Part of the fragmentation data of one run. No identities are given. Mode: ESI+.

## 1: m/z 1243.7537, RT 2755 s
1225.7799 999
1213.5187 229
1201.3140 242
1196.9434 280
1171.2999 216
1168.2159 404
810.5902 245
699.0054 263
566.7405 285
396.1911 272

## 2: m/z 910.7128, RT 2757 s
806.5455 349
701.1786 313
692.5220 590
651.6408 526
650.6133 999
649.6859 592
648.6322 689
606.3297 298
474.1469 356
283.0717 311

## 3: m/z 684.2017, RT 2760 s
429.0886 365
359.0287 690
355.0703 639
341.0179 999
285.0098 163
281.0514 165
225.0432 245
221.0845 455
184.0734 177
149.0449 284

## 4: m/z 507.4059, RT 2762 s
490.5301 143
489.5088 999
477.4305 114
471.5577 138
449.3905 85
448.4311 86
447.3956 161
377.3241 68
253.1157 70
224.9543 92

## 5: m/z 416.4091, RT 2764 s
399.4779 999
398.2347 239
361.2198 69
302.1531 40
172.0603 43

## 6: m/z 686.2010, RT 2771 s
361.0262 688
359.0284 652
357.0676 691
355.0701 568
343.0150 999
342.0180 532
341.0174 903
221.0843 583
184.0734 629
149.0450 525

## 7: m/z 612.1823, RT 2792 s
402.9825 175
357.0676 999
356.0703 394
355.0700 597
285.0096 210
283.0486 131
281.0511 180
223.0805 147
221.0843 346
149.0448 216

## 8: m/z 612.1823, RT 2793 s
595.3230 74
579.1797 79
373.2260 57
357.0733 999
356.0711 320
355.0598 522
221.0415 43

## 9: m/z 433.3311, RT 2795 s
415.3478 361
322.7803 152
320.9265 335
293.1489 166
289.0839 999
275.0596 893
148.9092 356
141.0332 509
127.0305 452
85.0590 303

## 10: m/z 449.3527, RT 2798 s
309.1669 198
308.1583 168
291.1245 999
290.1362 931
289.1521 479
142.0411 680
141.0542 726
99.0513 250
86.0402 134
85.0769 222

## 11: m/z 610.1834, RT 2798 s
415.0371 102
400.9848 104
355.0703 999
299.0620 100
285.0100 101
281.0514 140
266.9992 52
239.0954 70
221.0845 245
149.0449 83

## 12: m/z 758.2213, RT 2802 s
415.0371 153
359.0285 108
355.0706 120
341.0176 158
299.0619 163
281.0514 223
225.0431 58
221.0845 113
184.0735 999
149.0449 136

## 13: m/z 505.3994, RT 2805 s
488.4344 442
487.5634 999
486.6530 97
473.3258 155
461.5403 118
445.6591 211
381.3890 117
303.2773 122
301.1344 123
278.0868 92

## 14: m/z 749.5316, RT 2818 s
731.6076 705
717.5095 432
691.6371 350
564.3954 348
550.6356 999
549.7533 519
391.3871 546
390.2755 690
339.3460 509
184.0760 436

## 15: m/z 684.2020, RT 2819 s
429.0883 383
400.9842 153
359.0285 704
355.0700 617
341.0176 999
285.0098 161
281.0512 176
225.0431 275
221.0843 408
149.0449 252

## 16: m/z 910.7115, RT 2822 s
893.8935 272
879.9766 342
823.7798 276
815.1356 310
651.7145 493
650.7480 999
649.7394 470
648.6831 261
432.2906 260
283.0922 401

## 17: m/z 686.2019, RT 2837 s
361.0263 722
359.0287 698
357.0676 543
355.0703 456
343.0156 999
342.0185 463
341.0177 918
225.0435 417
221.0844 560
149.0448 569

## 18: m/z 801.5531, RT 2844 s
742.4478 44
618.4573 307
617.4618 53
219.1743 999
184.0732 376
146.9820 101

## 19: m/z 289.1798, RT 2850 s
272.1838 335
271.2307 999
251.7491 146
243.2421 126
230.2376 123
228.8119 210
227.0866 128
195.2213 93
107.0854 174
106.0823 353

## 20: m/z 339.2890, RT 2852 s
339.2932 999
265.2406 574
247.2309 250
149.0535 84
135.0102 126
121.0096 113
109.0321 88
97.0653 73
95.0143 117
81.0880 78

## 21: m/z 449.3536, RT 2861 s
449.3603 999
337.2360 33
258.7518 5
167.0345 9
151.0284 37
150.0269 103
149.0235 135

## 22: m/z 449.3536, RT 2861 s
309.1734 412
308.1975 412
291.1465 999
290.1775 962
289.1736 407
149.9438 222
148.9554 290
142.0589 663
141.0607 770
85.0214 262

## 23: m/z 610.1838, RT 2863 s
415.0369 107
400.9846 145
355.0701 999
299.0619 133
285.0097 215
281.0512 201
266.9991 120
239.0951 91
221.0844 306
149.0449 137

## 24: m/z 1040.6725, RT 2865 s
1022.8370 999
878.7987 106
860.7698 227
536.7269 305

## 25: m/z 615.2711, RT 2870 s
598.1483 999
342.0528 127
340.0109 48
328.3611 267
327.2780 234
241.2343 68
240.2491 115
239.1171 259

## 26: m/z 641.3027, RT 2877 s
624.5779 564
623.6130 999
584.6196 216
581.6069 187
517.5977 607
410.3834 177
354.3752 145
283.3260 144
227.1821 214
195.0593 152

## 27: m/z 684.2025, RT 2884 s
429.0883 388
400.9848 169
359.0285 726
355.0700 694
341.0176 999
285.0097 175
281.0512 191
225.0430 282
221.0843 477
149.0448 266

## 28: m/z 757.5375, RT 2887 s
341.0188 155
339.2887 346
299.0612 182
281.0507 285
221.0848 142
186.0774 239
185.0770 344
184.0734 999
155.0104 234
149.0449 183

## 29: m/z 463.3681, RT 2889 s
446.2807 559
445.4307 789
305.1966 662
291.1973 528
290.1563 839
192.9848 548
142.0376 548
141.0283 999
99.0109 510
85.0884 529

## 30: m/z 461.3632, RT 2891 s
321.2063 555
307.2169 638
303.1506 743
289.1135 999
155.0560 552
148.9841 115
141.0900 975
99.0322 473
85.0391 500
83.0633 95

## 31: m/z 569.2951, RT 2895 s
513.2316 104
457.1690 999
401.1068 229

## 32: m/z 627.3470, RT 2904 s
610.3530 795
609.5674 673
553.4688 314
371.3383 999
345.4261 278
342.3493 400
341.4110 666
339.3814 925
313.3700 428
297.2375 351

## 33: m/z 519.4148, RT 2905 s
503.0634 159
501.7487 999
473.5026 56
462.2880 58
459.5116 131
429.6518 53
311.2256 100
295.2253 53
263.3159 70
247.8408 54

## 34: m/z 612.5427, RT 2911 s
595.3812 50
556.4227 999
555.4146 151
500.3414 73
358.1012 87
357.1097 531
356.1143 234
355.1190 259

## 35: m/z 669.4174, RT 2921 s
652.4813 219
651.7008 538
624.6874 396
613.7313 258
611.5787 999
482.5247 173
471.4948 194
431.4060 184
381.2622 160
284.2339 136

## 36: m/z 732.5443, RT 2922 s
185.9940 108
184.9695 233
183.9980 999

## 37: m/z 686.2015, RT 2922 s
361.0259 771
359.0284 634
357.0673 710
355.0702 556
343.0154 999
342.0182 519
341.0177 911
221.0842 684
184.0733 960
149.0448 508

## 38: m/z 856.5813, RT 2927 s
838.9732 64
797.9615 72
769.6330 87
672.6454 79
671.7003 133
578.6445 64
577.7698 72
185.9757 73
184.9800 78
184.0024 999

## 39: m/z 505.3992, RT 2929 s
497.5357 80
496.9069 249
488.5803 295
487.5913 999
469.5301 87
460.5104 124
447.5469 173
409.4098 91
283.0649 156
281.0661 87

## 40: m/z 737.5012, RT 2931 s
678.9037 63
639.4442 77
542.3703 57
533.2089 57
240.9959 58
186.0783 78
185.0767 140
184.0734 999
173.1584 44
152.9699 58

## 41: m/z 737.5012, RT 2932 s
720.5671 189
719.6818 952
693.6833 203
678.7721 275
677.6505 179
639.6017 876
625.6614 228
596.6618 999
552.6358 253
184.0476 395

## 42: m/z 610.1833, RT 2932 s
415.0374 96
400.9850 209
355.0705 999
299.0621 200
285.0100 390
281.0515 295
266.9993 204
239.0953 115
221.0847 395
149.0450 222

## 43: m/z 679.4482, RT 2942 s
661.5536 45
624.0919 52
623.4553 999
607.3959 48
567.4081 169
184.0212 103

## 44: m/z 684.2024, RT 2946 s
429.0886 356
400.9846 145
359.0287 694
355.0703 634
341.0178 999
285.0098 167
281.0514 190
225.0432 264
221.0845 426
149.0450 277

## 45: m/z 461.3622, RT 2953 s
321.2263 312
307.2274 377
303.1629 951
289.1077 999
155.0889 704
149.0125 100
141.0740 751
113.0903 75
99.0522 359
85.0782 310

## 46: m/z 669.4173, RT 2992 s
652.3525 88
651.7102 409
643.1876 112
639.0547 84
633.6382 85
624.6235 148
611.4796 999
489.5093 114
488.5778 170
250.2556 172

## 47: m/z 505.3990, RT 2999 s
496.9842 97
489.3528 65
488.4369 226
487.4568 999
469.5237 87
463.6887 86
459.7302 70
447.4086 100
445.4465 121
281.2584 75

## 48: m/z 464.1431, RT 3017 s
361.0259 887
360.0278 157
359.0282 122
343.0155 999
342.0158 130
341.0181 157
326.9827 196
225.0428 91
149.0450 386
147.0660 114

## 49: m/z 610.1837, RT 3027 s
415.0372 96
400.9851 156
355.0705 999
299.0620 135
285.0100 208
281.0515 192
266.9993 118
239.0954 86
221.0847 321
149.0450 140

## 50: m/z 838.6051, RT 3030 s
780.4421 45
697.5722 68
653.6113 999
652.6214 161
651.6241 98
627.5860 194

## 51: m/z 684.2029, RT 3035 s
429.0885 379
400.9850 159
359.0286 714
355.0702 665
341.0178 999
285.0097 173
281.0513 176
225.0431 258
221.0845 463
149.0449 284

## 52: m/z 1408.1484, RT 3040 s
888.7246 167
887.7529 776
886.7820 522
705.6823 182
704.6967 999
703.7714 844

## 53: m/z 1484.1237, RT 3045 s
965.4757 41
964.6571 999
963.6664 902
795.6931 94
794.6471 101
781.5997 815
780.5978 903
718.6664 42
704.6219 438
703.5977 530

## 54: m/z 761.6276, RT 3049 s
577.5189 911
186.0775 51
185.0769 137
184.0734 999
109.1017 49
95.0852 65

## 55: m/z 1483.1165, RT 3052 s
963.7053 999
794.7460 75
780.7341 841
780.1086 83
703.7031 608

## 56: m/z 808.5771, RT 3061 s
749.7214 61
726.5719 210
654.6954 40
186.0061 73
185.0545 221
184.0005 999

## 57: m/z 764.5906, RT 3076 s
666.4601 79
623.5042 203
579.5250 41
337.2743 144
184.0735 999

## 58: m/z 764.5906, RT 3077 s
706.5404 599
666.5070 65
623.5587 999
579.5737 220
578.5717 44
183.9880 81

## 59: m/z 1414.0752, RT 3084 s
1354.0085 43
890.6483 72
889.6356 46
721.5989 164
720.6191 135
708.5260 168
707.5641 999
706.6589 975

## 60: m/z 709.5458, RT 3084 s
186.0778 293
185.0770 365
184.0735 999

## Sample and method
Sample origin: Homo sapiens
Instrument: LTQ Orbitrap Velos
Material: Calu-3 2B4 cells
Method: lipidomics, positive mode
Treatment: MERS-CoV expressing RFP infection
Time: 3 hours
Project: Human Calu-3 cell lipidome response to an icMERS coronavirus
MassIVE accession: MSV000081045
